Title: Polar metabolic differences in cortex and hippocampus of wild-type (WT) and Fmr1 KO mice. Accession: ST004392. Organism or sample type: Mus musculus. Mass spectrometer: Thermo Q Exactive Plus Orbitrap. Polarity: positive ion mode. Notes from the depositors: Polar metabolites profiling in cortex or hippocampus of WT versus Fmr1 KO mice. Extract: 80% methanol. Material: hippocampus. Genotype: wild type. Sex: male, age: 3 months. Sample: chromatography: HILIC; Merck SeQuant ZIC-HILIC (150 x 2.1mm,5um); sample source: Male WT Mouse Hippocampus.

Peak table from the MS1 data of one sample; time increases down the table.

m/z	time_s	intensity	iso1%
229.191	123	3.4e5	-
230.175	123	2.9e5	-
144.065	123	2.6e5	-
153.127	123	1.8e5	-
232.081	123	1.7e5	-
184.170	123	1.3e5	-
174.149	123	1.1e5	-
73.026	125	6.5e5	-
116.071	125	5.0e5	-
231.170	125	4.2e5	-
120.081	125	4.1e5	-
138.055	125	3.9e5	-
216.159	125	3.8e5	-
256.081	125	3.7e5	-
245.138	125	3.7e5	-
583.198	125	3.6e5	-
186.076	125	3.5e5	-
316.102	125	3.5e5	-
151.039	125	3.4e5	-
209.138	125	3.3e5	-
890.656	125	3.2e5	49
197.044	125	2.9e5	-
170.154	125	2.7e5	-
152.143	125	2.6e5	-
238.107	125	2.6e5	-
179.034	125	2.5e5	-
576.571	125	2.4e5	-
214.071	125	2.2e5	-
196.060	125	2.1e5	-
456.332	125	2.1e5	-
745.250	125	2.0e5	-
288.217	125	2.0e5	-
594.581	125	1.9e5	-
167.034	125	1.8e5	-
990.340	125	1.6e5	-
73.137	125	1.6e5	-
126.055	125	1.5e5	-
265.154	125	1.5e5	-
381.188	125	1.5e5	-
166.086	125	1.4e5	-
812.367	125	1.3e5	-
215.055	125	1.3e5	-
168.066	125	1.2e5	-
133.086	125	1.2e5	-
84.045	125	1.2e5	-
158.118	125	1.2e5	-
220.097	125	1.2e5	-
256.175	125	1.2e5	-
178.050	125	1.1e5	-
213.123	125	1.0e5	-
123.044	125	1.0e5	-
238.071	125	9.8e4	-
120.045	125	9.6e4	-
368.144	125	9.5e4	-
136.039	125	8.9e4	-
201.112	125	8.9e4	-
215.175	125	8.8e4	-
360.274	125	8.6e4	-
182.045	125	8.5e4	-
199.097	125	8.3e4	-
166.050	125	7.9e4	-
98.060	125	7.6e4	-
344.181	125	7.0e4	-
201.160	126	3.2e5	-
434.195	126	2.1e5	-
458.195	126	1.8e5	-
184.133	126	1.4e5	-
318.181	126	1.4e5	-
204.123	126	1.2e5	-
208.097	126	1.1e5	-
192.102	126	1.0e5	-
462.190	126	9.7e4	-
730.166	128	1.7e5	-
228.123	128	1.7e5	-
183.149	128	1.1e5	-
367.172	128	1.1e5	-
156.102	128	8.2e4	-
236.139	128	6.5e4	-
260.185	129	6.5e5	16
192.159	129	1.6e5	-
160.133	129	9.6e4	-
529.298	129	8.5e4	-
295.165	131	7.4e4	-
219.080	131	6.3e4	-
215.094	131	6.1e4	-
300.290	131	5.0e4	-
111.117	131	4.4e4	-
308.091	132	3.7e5	15
142.123	132	1.2e5	-
217.154	132	1.1e5	-
421.317	132	8.3e4	-
876.800	132	7.9e4	-
136.076	132	7.4e4	-
231.043	132	7.1e4	-
212.084	134	1.2e5	-
196.097	134	1.2e5	-
126.091	134	9.8e4	-
195.088	134	8.8e4	-
257.149	134	5.4e4	-
118.082	134	5.0e4	-
